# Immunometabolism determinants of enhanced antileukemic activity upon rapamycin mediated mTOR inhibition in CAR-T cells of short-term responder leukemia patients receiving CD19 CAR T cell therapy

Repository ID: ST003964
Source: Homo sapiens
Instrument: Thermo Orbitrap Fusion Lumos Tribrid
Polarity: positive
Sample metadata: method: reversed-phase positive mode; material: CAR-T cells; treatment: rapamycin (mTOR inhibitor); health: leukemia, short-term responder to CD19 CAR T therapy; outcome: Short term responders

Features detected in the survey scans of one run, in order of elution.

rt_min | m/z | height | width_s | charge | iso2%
6.75 | 123.0804 | 4.3e5 | 15 | - | -
6.75 | 101.0961 | 3.3e5 | 14 | - | -
6.79 | 128.0192 | 4.2e5 | 6 | - | -
6.80 | 137.1324 | 7.6e5 | 2 | - | -
6.80 | 107.9504 | 6.5e5 | 17 | - | -
6.82 | 126.9505 | 4.6e5 | 13 | - | -
6.82 | 153.9559 | 4.0e5 | 165 | - | -
6.84 | 125.9862 | 8.4e5 | 11 | - | -
6.85 | 115.9700 | 3.1e5 | 6 | - | -
6.85 | 140.9820 | 3.0e5 | 7 | - | -
6.86 | 225.0431 | 6.2e5 | 239 | - | -
6.86 | 128.0192 | 4.3e5 | 4 | - | -
6.86 | 129.1274 | 2.8e5 | 11 | - | -
6.87 | 153.1274 | 1.3e6 | 423 | - | -
6.87 | 137.1325 | 7.6e5 | 6 | - | -
6.87 | 137.9868 | 3.6e5 | 3 | - | -
6.91 | 143.9590 | 4.1e5 | 34 | - | -
6.92 | 128.0192 | 4.4e5 | 4 | - | -
6.97 | 107.9504 | 6.0e5 | 4 | - | -
6.98 | 204.9279 | 4.0e5 | 175 | - | -
6.99 | 194.9435 | 4.7e5 | 235 | - | -
7.00 | 102.9703 | 9.0e5 | 52 | - | -
7.00 | 140.9821 | 3.3e5 | 18 | - | -
7.01 | 137.1325 | 7.6e5 | 17 | - | -
7.01 | 137.9869 | 4.1e5 | 17 | - | -
7.01 | 115.9700 | 3.3e5 | 7 | - | -
7.03 | 375.0953 | 4.7e5 | 173 | - | -
7.06 | 123.0804 | 4.6e5 | 22 | - | -
7.11 | 357.0671 | 1.5e6 | 293 | - | -
7.13 | 128.0193 | 4.3e5 | 14 | - | -
7.15 | 143.9590 | 3.5e5 | 19 | - | -
7.16 | 128.0192 | 4.4e5 | 4 | - | -
7.17 | 126.9505 | 4.8e5 | 20 | - | -
7.18 | 125.9862 | 8.7e5 | 23 | - | -
7.19 | 113.9637 | 1.2e6 | 18 | 1 | -
7.21 | 117.9347 | 3.5e5 | 137 | - | -
7.21 | 117.9661 | 2.9e5 | 57 | - | -
7.24 | 128.0192 | 4.1e5 | 4 | - | -
7.25 | 224.0634 | 7.5e5 | 218 | - | -
7.26 | 129.1274 | 3.4e5 | 27 | - | -
7.29 | 128.0192 | 4.4e5 | 4 | - | -
7.29 | 140.9820 | 2.9e5 | 8 | 1 | -
7.33 | 164.9481 | 4.2e5 | 159 | - | -
7.34 | 137.1325 | 7.6e5 | 6 | - | -
7.34 | 146.9375 | 4.2e5 | 144 | - | -
7.35 | 118.0862 | 1.5e6 | 41 | - | -
7.35 | 351.1242 | 3.3e5 | 30 | 1 | -
7.36 | 107.9504 | 6.3e5 | 3 | - | -
7.36 | 126.9505 | 4.7e5 | 12 | - | -
7.36 | 161.9696 | 2.9e5 | 165 | - | -
7.37 | 293.1216 | 3.0e5 | 25 | - | -
7.38 | 115.9700 | 3.2e5 | 11 | - | -
7.39 | 123.0804 | 4.2e5 | 11 | - | -
7.39 | 149.0449 | 3.6e5 | 92 | - | -
7.41 | 139.1118 | 2.8e5 | 155 | - | -
7.43 | 107.9504 | 5.4e5 | 2 | - | -
7.44 | 101.0961 | 3.3e5 | 72 | - | -
7.45 | 143.9590 | 3.5e5 | 6 | - | -
7.45 | 115.9700 | 3.1e5 | 4 | - | -
7.47 | 128.0192 | 4.2e5 | 4 | - | -
7.49 | 374.0986 | 1.6e6 | 278 | - | -
7.49 | 107.9504 | 5.9e5 | 10 | - | -
7.50 | 126.9505 | 4.7e5 | 3 | - | -
7.51 | 123.0804 | 4.4e5 | 10 | - | -
7.52 | 144.9611 | 1.1e6 | 160 | - | -
7.52 | 137.1325 | 7.6e5 | 13 | - | -
7.52 | 143.9590 | 3.9e5 | 6 | - | -
7.56 | 227.0223 | 3.2e5 | 213 | - | -
7.58 | 299.0795 | 3.9e5 | 252 | - | -
7.59 | 299.0619 | 1.3e6 | 298 | - | -
7.59 | 281.0509 | 6.7e5 | 279 | - | -
7.59 | 225.0607 | 5.9e5 | 236 | - | -
7.60 | 129.1274 | 2.9e5 | 43 | - | -
7.62 | 140.9821 | 3.1e5 | 18 | - | -
7.67 | 137.1325 | 6.9e5 | 7 | - | -
7.68 | 102.9702 | 7.0e5 | 4 | - | -
7.72 | 118.0862 | 1.6e6 | 31 | - | -
7.72 | 128.0192 | 5.0e5 | 6 | - | -
7.72 | 138.9860 | 4.0e5 | 12 | - | -
7.72 | 140.9820 | 3.1e5 | 4 | - | -
7.75 | 132.0036 | 3.2e5 | 12 | - | -
7.76 | 137.1325 | 7.4e5 | 7 | - | -
7.76 | 137.9869 | 4.6e5 | 36 | - | -
7.76 | 126.9505 | 4.3e5 | 6 | - | -
7.78 | 128.0192 | 4.8e5 | 4 | - | -
7.81 | 125.9862 | 9.6e5 | 39 | - | -
7.81 | 143.9968 | 3.0e5 | 163 | - | -
7.83 | 115.9700 | 3.1e5 | 9 | - | -
7.84 | 126.9505 | 3.6e5 | 18 | - | -
7.86 | 107.9504 | 3.7e5 | 6 | - | -
7.86 | 140.9821 | 3.5e5 | 8 | - | -
7.88 | 128.0192 | 4.9e5 | 4 | - | -
7.89 | 113.9637 | 1.4e6 | 31 | - | -
7.89 | 132.0036 | 4.2e5 | 9 | - | -
7.90 | 122.0192 | 3.7e5 | 18 | - | -
7.90 | 130.0079 | 3.5e5 | 35 | - | -
7.91 | 137.9868 | 5.3e5 | 6 | - | -
7.92 | 102.9703 | 4.7e5 | 5 | - | -
7.93 | 132.0036 | 5.3e5 | 3 | - | -
7.95 | 122.0192 | 4.5e5 | 4 | - | -
7.96 | 163.9403 | 1.3e6 | 12 | - | -
7.96 | 137.1325 | 6.8e5 | 6 | - | -
7.96 | 140.9821 | 4.4e5 | 9 | - | -
7.96 | 107.9504 | 3.1e5 | 13 | - | -
7.99 | 128.0192 | 5.4e5 | 7 | - | -
8.00 | 125.9862 | 8.9e5 | 9 | - | -
8.00 | 137.1325 | 6.6e5 | 7 | - | -
8.00 | 138.9860 | 5.4e5 | 18 | - | -
8.00 | 110.0087 | 3.7e5 | 73 | - | -
8.04 | 128.0192 | 5.9e5 | 5 | - | -
8.04 | 137.9869 | 5.8e5 | 8 | - | -
8.04 | 132.0036 | 5.7e5 | 6 | - | -
8.06 | 118.0862 | 1.5e6 | 14 | - | -
8.06 | 130.0079 | 4.6e5 | 13 | - | -
8.07 | 113.9637 | 1.8e6 | 13 | - | -
8.07 | 125.9862 | 9.7e5 | 6 | - | -
8.07 | 110.0087 | 4.4e5 | 26 | - | -
8.07 | 120.0236 | 3.3e5 | 7 | - | -
8.07 | 139.9633 | 3.0e5 | 197 | - | -
8.10 | 122.0192 | 5.7e5 | 12 | - | -
8.10 | 128.0192 | 5.4e5 | 4 | - | -
8.13 | 137.9869 | 6.6e5 | 4 | - | -
8.17 | 137.1325 | 6.4e5 | 9 | - | -
8.18 | 138.9860 | 6.2e5 | 10 | - | -
8.18 | 152.0473 | 6.0e5 | 231 | - | -
8.18 | 140.9821 | 5.4e5 | 38 | - | -
8.19 | 123.0804 | 6.1e5 | 26 | - | -
8.19 | 128.0192 | 4.8e5 | 6 | - | -
8.23 | 125.9862 | 8.5e5 | 7 | 1 | -
8.23 | 130.0079 | 5.4e5 | 7 | - | -
8.24 | 137.9869 | 7.2e5 | 5 | - | -
8.26 | 128.9508 | 1.1e6 | 44 | - | -
8.26 | 137.1325 | 5.5e5 | 6 | - | -
8.26 | 122.0192 | 5.5e5 | 11 | - | -
8.27 | 182.9852 | 1.3e6 | 71 | - | -
8.27 | 130.9664 | 6.5e5 | 43 | - | -
8.28 | 150.0142 | 5.9e5 | 81 | - | -
8.29 | 151.0353 | 3.7e5 | 69 | - | -
8.29 | 199.9966 | 2.9e5 | 71 | - | -
8.31 | 125.9862 | 8.2e5 | 3 | - | -
8.31 | 128.0193 | 4.0e5 | 26 | - | -
8.32 | 118.0862 | 1.4e6 | 9 | - | -
8.32 | 236.9388 | 8.4e5 | 92 | - | -
8.32 | 141.9787 | 5.5e5 | 86 | - | -
8.33 | 123.0804 | 1.1e6 | 15 | 1 | -
8.39 | 137.1325 | 4.7e5 | 3 | - | -
8.40 | 132.0036 | 7.9e5 | 33 | - | -
8.44 | 118.0862 | 1.5e6 | 9 | - | -
8.44 | 176.9720 | 3.8e5 | 115 | - | -
8.45 | 130.0079 | 5.6e5 | 17 | - | -
8.45 | 217.9596 | 5.4e5 | 75 | - | -
8.45 | 122.0964 | 4.3e5 | 17 | - | -
8.48 | 122.0192 | 5.4e5 | 5 | - | -
8.49 | 123.0804 | 7.5e5 | 5 | - | -
8.53 | 167.9771 | 1.3e6 | 82 | - | -
8.53 | 122.0964 | 5.0e5 | 2 | - | -
8.56 | 130.0079 | 5.3e5 | 5 | - | -
8.57 | 122.0192 | 4.6e5 | 4 | - | -
8.59 | 118.0863 | 1.5e6 | 37 | - | -
8.59 | 138.9860 | 5.7e5 | 4 | - | -
8.60 | 178.1227 | 1.2e6 | 26 | - | -
8.60 | 116.9662 | 5.4e5 | 9 | - | -
8.65 | 125.9862 | 8.0e5 | 22 | 1 | -
8.65 | 130.0079 | 5.3e5 | 6 | - | -
8.66 | 138.9860 | 5.4e5 | 3 | - | -
8.69 | 138.9860 | 5.5e5 | 2 | - | -
8.69 | 122.0192 | 5.0e5 | 9 | - | -
8.70 | 137.1325 | 4.0e5 | 5 | - | -
8.73 | 138.9860 | 5.5e5 | 14 | - | -
8.73 | 130.0079 | 5.0e5 | 7 | - | -
8.76 | 116.9662 | 4.0e5 | 13 | - | -
8.77 | 434.1227 | 1.2e6 | 6 | 1 | 3
8.77 | 158.0029 | 1.2e6 | 62 | - | -
8.77 | 137.9870 | 7.4e5 | 54 | - | -
8.77 | 140.9821 | 4.7e5 | 7 | - | -
8.79 | 137.1325 | 3.6e5 | 4 | - | -
8.80 | 122.0192 | 4.2e5 | 4 | - | -
8.80 | 323.2251 | 3.0e5 | 6 | - | -
8.83 | 137.1325 | 3.6e5 | 9 | - | -
8.84 | 125.9862 | 8.0e5 | 17 | - | -
8.84 | 120.0236 | 3.7e5 | 17 | - | -
8.84 | 173.0785 | 3.2e5 | 39 | - | -
8.86 | 140.9821 | 4.0e5 | 15 | - | -
8.87 | 130.0079 | 5.0e5 | 4 | - | -
8.87 | 123.0804 | 4.7e5 | 7 | - | -
8.88 | 151.0965 | 3.6e5 | 460 | - | -
8.91 | 329.1425 | 1.2e6 | 5 | 1 | -
8.93 | 138.0914 | 3.5e5 | 29 | - | -
8.95 | 220.1181 | 9.1e5 | 4 | 1 | -
8.95 | 130.0079 | 5.0e5 | 10 | - | -
8.97 | 116.9662 | 2.8e5 | 11 | - | -
9.00 | 145.0353 | 1.3e6 | 45 | 1 | -
9.00 | 125.9862 | 7.7e5 | 4 | - | -
9.00 | 130.9664 | 6.5e5 | 20 | - | -
9.00 | 123.0804 | 4.3e5 | 19 | - | -
9.01 | 158.0029 | 1.1e6 | 11 | 1 | -
9.01 | 120.0236 | 3.5e5 | 7 | - | -
9.02 | 247.1666 | 9.6e5 | 10 | 1 | -
9.02 | 138.0914 | 8.7e5 | 14 | - | -
9.02 | 434.1226 | 3.4e5 | 5 | 1 | -
9.07 | 125.9862 | 8.0e5 | 7 | - | -
9.09 | 122.0193 | 3.0e5 | 6 | - | -
9.09 | 120.0236 | 2.8e5 | 4 | - | -
9.14 | 137.0462 | 5.6e5 | 2 | - | -
9.16 | 256.0391 | 1.1e6 | 9 | - | -
9.16 | 238.0763 | 6.3e5 | 9 | - | -
9.16 | 125.5383 | 4.7e5 | 4 | - | -
9.16 | 224.0075 | 3.3e5 | 7 | - | -
9.17 | 252.0023 | 1.8e6 | 7 | - | -
9.17 | 395.1552 | 5.6e5 | 4 | - | -
9.17 | 215.0602 | 4.9e5 | 8 | - | -
9.17 | 409.1375 | 4.6e5 | 5 | - | -
9.17 | 360.0800 | 3.4e5 | 5 | - | -
9.17 | 134.0714 | 2.9e5 | 4 | - | -
9.18 | 248.0978 | 1.1e6 | 4 | - | -
9.18 | 357.0714 | 1.1e6 | 5 | - | -
9.18 | 293.0290 | 9.8e5 | 7 | 1 | -
9.18 | 361.0831 | 9.8e5 | 4 | - | -
9.18 | 250.0315 | 9.5e5 | 6 | - | -
9.18 | 188.0300 | 7.9e5 | 7 | - | -
9.18 | 356.0795 | 7.2e5 | 5 | - | -
9.18 | 137.0462 | 6.4e5 | 2 | - | -
9.18 | 265.0339 | 6.1e5 | 7 | - | -
9.18 | 181.0642 | 5.7e5 | 6 | - | -
9.18 | 140.0682 | 5.5e5 | 6 | - | -
9.18 | 304.0870 | 5.5e5 | 5 | - | -
9.18 | 479.2103 | 4.2e5 | 4 | - | -
9.18 | 146.0600 | 4.2e5 | 4 | - | -
9.18 | 342.1069 | 4.2e5 | 6 | - | -
9.18 | 357.0869 | 4.0e5 | 4 | - | -
9.18 | 259.0936 | 3.7e5 | 4 | - | -
9.18 | 289.0345 | 3.6e5 | 6 | - | -
9.18 | 363.0783 | 3.5e5 | 4 | - | -
9.18 | 302.1964 | 3.3e5 | 5 | - | -
9.19 | 365.0936 | 6.0e5 | 6 | - | -
9.19 | 348.1241 | 5.3e5 | 6 | - | -
9.19 | 252.0270 | 4.0e5 | 6 | - | -
9.19 | 494.1848 | 3.8e5 | 4 | - | -
9.19 | 261.0180 | 3.7e5 | 7 | - | -
9.19 | 500.1571 | 3.5e5 | 4 | - | -
9.19 | 328.1180 | 3.4e5 | 4 | - | -
9.19 | 313.0818 | 3.4e5 | 4 | - | -
9.19 | 286.0764 | 3.2e5 | 4 | - | -
9.19 | 326.1294 | 3.0e5 | 4 | - | -
9.20 | 232.0590 | 6.5e5 | 9 | - | -
9.20 | 394.0513 | 3.8e5 | 7 | - | -
9.20 | 532.1341 | 3.0e5 | 6 | 1 | -
9.21 | 223.0490 | 4.3e5 | 7 | - | -
9.21 | 274.0496 | 3.8e5 | 8 | - | -
9.22 | 137.0463 | 5.9e5 | 3 | - | -
9.22 | 216.0813 | 2.8e5 | 9 | - | -
9.27 | 123.0403 | 3.1e5 | 14 | - | -
9.28 | 217.1047 | 1.6e6 | 16 | 1 | -
9.28 | 240.1807 | 6.4e5 | 9 | 1 | -
9.28 | 130.0079 | 4.3e5 | 4 | - | -
9.28 | 367.1498 | 3.3e5 | 5 | 1 | -
9.28 | 140.9820 | 2.9e5 | 5 | - | -
9.30 | 144.9822 | 1.5e6 | 31 | - | -
9.31 | 123.0403 | 3.1e5 | 2 | - | -
9.32 | 118.0862 | 1.4e6 | 15 | - | -
9.32 | 125.9862 | 7.6e5 | 21 | - | -
9.32 | 243.1830 | 5.3e5 | 4 | 2 | -
9.33 | 132.0036 | 5.3e5 | 7 | - | -
9.33 | 100.0757 | 3.1e5 | 15 | - | -
9.34 | 158.0029 | 9.9e5 | 95 | - | -
9.37 | 144.9822 | 1.6e6 | 4 | - | -
9.37 | 132.0036 | 5.0e5 | 7 | - | -
9.38 | 123.0804 | 4.3e5 | 4 | - | -
9.38 | 136.0618 | 4.1e5 | 6 | - | -
9.41 | 123.0804 | 4.4e5 | 8 | - | -
9.42 | 118.0863 | 1.3e6 | 2 | - | -
9.43 | 248.1645 | 5.4e5 | 7 | 1 | -
9.44 | 196.1332 | 1.4e6 | 4 | 1 | -
9.45 | 130.0079 | 4.1e5 | 7 | - | -
9.45 | 123.0403 | 3.3e5 | 7 | - | -
9.46 | 144.9822 | 1.8e6 | 7 | - | -
9.46 | 145.0353 | 1.2e6 | 86 | - | -
9.46 | 162.9981 | 9.1e5 | 112 | - | -
9.46 | 128.9508 | 8.6e5 | 25 | - | -
9.46 | 130.9664 | 5.2e5 | 15 | - | -
9.49 | 118.0862 | 1.3e6 | 5 | - | -
9.49 | 143.0396 | 5.0e5 | 94 | - | -
9.52 | 130.0079 | 3.7e5 | 4 | - | -
9.53 | 173.0302 | 3.1e5 | 91 | - | -
9.55 | 130.9664 | 4.7e5 | 7 | - | -
9.55 | 132.0036 | 4.6e5 | 9 | - | -
9.56 | 190.9931 | 1.6e6 | 97 | - | -
9.56 | 181.0837 | 1.0e6 | 5 | 1 | -
9.56 | 111.0202 | 3.7e5 | 9 | - | -
9.57 | 141.0910 | 6.0e5 | 9 | 1 | -
9.58 | 130.0079 | 3.9e5 | 6 | - | -
9.59 | 261.1309 | 8.2e5 | 6 | 1 | -
9.59 | 256.1755 | 5.3e5 | 6 | 1 | -
9.59 | 284.2069 | 5.1e5 | 6 | 1 | -
9.60 | 125.9862 | 7.8e5 | 4 | - | -
9.61 | 123.0804 | 4.7e5 | 6 | - | -
9.61 | 280.1907 | 3.6e5 | 5 | 1 | -
9.61 | 123.0403 | 3.6e5 | 9 | - | -
9.64 | 182.1087 | 1.1e6 | 4 | 1 | -
9.64 | 136.1032 | 4.2e5 | 5 | - | -
9.65 | 236.9388 | 5.5e5 | 109 | - | -
9.65 | 130.9664 | 4.7e5 | 7 | - | -
9.67 | 360.0607 | 5.5e5 | 4 | 1 | -
9.67 | 343.0341 | 4.9e5 | 5 | 1 | -
9.67 | 181.1054 | 4.8e5 | 4 | - | -
9.67 | 710.0770 | 3.2e5 | 5 | - | -
9.67 | 388.0920 | 3.2e5 | 4 | 1 | -
9.68 | 130.1590 | 4.7e5 | 6 | - | -
9.68 | 179.0680 | 3.0e5 | 5 | - | -
9.68 | 709.9339 | 2.8e5 | 5 | - | -
9.69 | 125.9862 | 7.3e5 | 7 | - | -
9.69 | 278.1750 | 4.5e5 | 4 | 1 | -
9.71 | 123.0804 | 4.6e5 | 8 | - | -
9.71 | 130.0079 | 3.7e5 | 69 | - | -
9.71 | 123.0997 | 3.3e5 | 11 | - | -
9.72 | 128.9507 | 7.6e5 | 8 | - | -
9.72 | 111.0202 | 3.6e5 | 9 | - | -
9.73 | 132.0036 | 3.9e5 | 7 | - | -
9.73 | 230.1778 | 3.1e5 | 4 | - | -
9.74 | 123.0403 | 3.7e5 | 4 | - | -
9.75 | 452.2612 | 3.7e5 | 4 | 3 | -
9.75 | 151.0353 | 2.9e5 | 198 | - | -
9.78 | 246.1701 | 1.4e6 | 4 | 1 | -
9.79 | 123.0997 | 3.6e5 | 4 | - | -
9.79 | 141.0910 | 3.3e5 | 6 | - | -
9.80 | 130.9664 | 4.3e5 | 7 | - | -
9.82 | 300.2017 | 1.8e6 | 5 | 1 | -
9.82 | 283.1752 | 1.6e6 | 5 | 1 | -
9.82 | 118.0862 | 1.3e6 | 30 | - | -
9.82 | 305.1573 | 5.8e5 | 4 | 1 | -
9.82 | 123.0403 | 3.6e5 | 3 | - | -
9.84 | 262.1802 | 9.7e5 | 5 | 1 | -
9.84 | 125.9862 | 7.6e5 | 9 | - | -
9.84 | 316.2119 | 7.2e5 | 5 | 1 | -
9.84 | 114.0913 | 3.5e5 | 16 | - | -
9.84 | 113.9637 | 1.8e6 | 11 | - | -
9.84 | 128.9507 | 7.9e5 | 13 | - | -
9.84 | 314.1811 | 3.5e5 | 5 | - | -
9.86 | 111.0202 | 3.6e5 | 5 | - | -
9.87 | 123.0804 | 5.3e5 | 8 | - | -
9.89 | 130.9664 | 4.5e5 | 5 | - | -
9.92 | 138.0914 | 1.2e6 | 26 | - | -
9.94 | 292.1910 | 6.1e5 | 5 | 1 | -
9.94 | 123.0997 | 3.6e5 | 8 | - | -
9.98 | 123.0804 | 5.5e5 | 4 | - | -
9.98 | 111.0202 | 4.2e5 | 8 | - | -
9.99 | 327.2013 | 1.1e6 | 5 | 1 | -
9.99 | 349.1831 | 3.1e5 | 5 | - | -
10.00 | 125.9862 | 6.8e5 | 4 | - | -
10.00 | 404.2490 | 3.2e5 | 6 | 1 | -
10.00 | 457.2654 | 3.2e5 | 6 | 1 | -
10.02 | 113.9637 | 1.7e6 | 11 | 1 | -
10.04 | 128.9507 | 7.6e5 | 4 | - | -
10.04 | 123.0804 | 5.7e5 | 4 | - | -
10.04 | 125.0597 | 5.7e5 | 7 | 1 | -
10.04 | 358.2071 | 4.7e5 | 5 | 1 | -
10.04 | 111.0202 | 4.5e5 | 7 | - | -
10.05 | 132.0036 | 3.4e5 | 11 | - | -
10.05 | 113.0961 | 3.3e5 | 5 | - | -
10.08 | 125.9862 | 7.1e5 | 3 | - | -
10.10 | 248.2221 | 4.8e5 | 4 | 1 | -
10.10 | 130.9664 | 4.3e5 | 11 | - | -
10.10 | 209.0785 | 3.1e5 | 18 | - | -
10.11 | 123.0804 | 6.4e5 | 6 | - | -
10.12 | 115.0753 | 9.5e5 | 6 | 1 | -
10.13 | 113.9637 | 1.5e6 | 3 | - | -
10.13 | 125.9862 | 7.7e5 | 11 | - | -
10.14 | 276.1958 | 7.0e5 | 4 | 1 | -
10.14 | 448.2753 | 3.2e5 | 6 | 1 | -
10.15 | 371.2274 | 6.8e5 | 4 | 1 | -
10.15 | 102.0339 | 3.3e5 | 36 | - | -
10.17 | 111.0202 | 4.7e5 | 4 | - | -
10.17 | 123.0403 | 3.9e5 | 9 | - | -
10.18 | 306.2066 | 4.2e5 | 7 | 1 | -
10.19 | 113.9637 | 1.7e6 | 5 | - | -
10.19 | 402.2333 | 5.5e5 | 4 | 1 | -
10.23 | 199.9879 | 5.8e5 | 192 | - | -
10.23 | 212.1182 | 3.0e5 | 5 | - | -
10.25 | 149.0233 | 3.2e5 | 25 | - | -
10.26 | 111.0202 | 5.6e5 | 7 | - | -
10.26 | 171.9930 | 4.3e5 | 136 | - | -
10.26 | 123.0403 | 3.5e5 | 4 | 1 | -
10.27 | 113.9637 | 1.7e6 | 14 | - | -
10.27 | 123.0804 | 7.0e5 | 7 | - | -
10.27 | 415.2538 | 5.0e5 | 5 | 1 | -
10.30 | 118.0862 | 1.2e6 | 41 | - | -
10.30 | 215.1254 | 1.0e6 | 7 | 1 | -
10.30 | 125.9862 | 7.4e5 | 4 | - | -
10.30 | 123.0997 | 3.8e5 | 11 | - | -
10.30 | 193.1435 | 3.2e5 | 7 | - | -
10.31 | 259.1160 | 3.6e5 | 5 | - | -
10.32 | 123.0804 | 7.0e5 | 3 | - | -
10.32 | 446.2595 | 4.3e5 | 6 | 1 | -
10.35 | 320.2221 | 3.4e5 | 5 | 1 | -
10.36 | 111.0202 | 5.2e5 | 4 | - | -
10.38 | 459.2799 | 3.5e5 | 5 | 1 | -
10.40 | 123.0804 | 8.0e5 | 5 | - | -
10.43 | 111.0202 | 5.4e5 | 7 | - | -
10.43 | 490.2857 | 4.3e5 | 6 | 1 | -
10.44 | 123.0804 | 8.4e5 | 3 | - | -
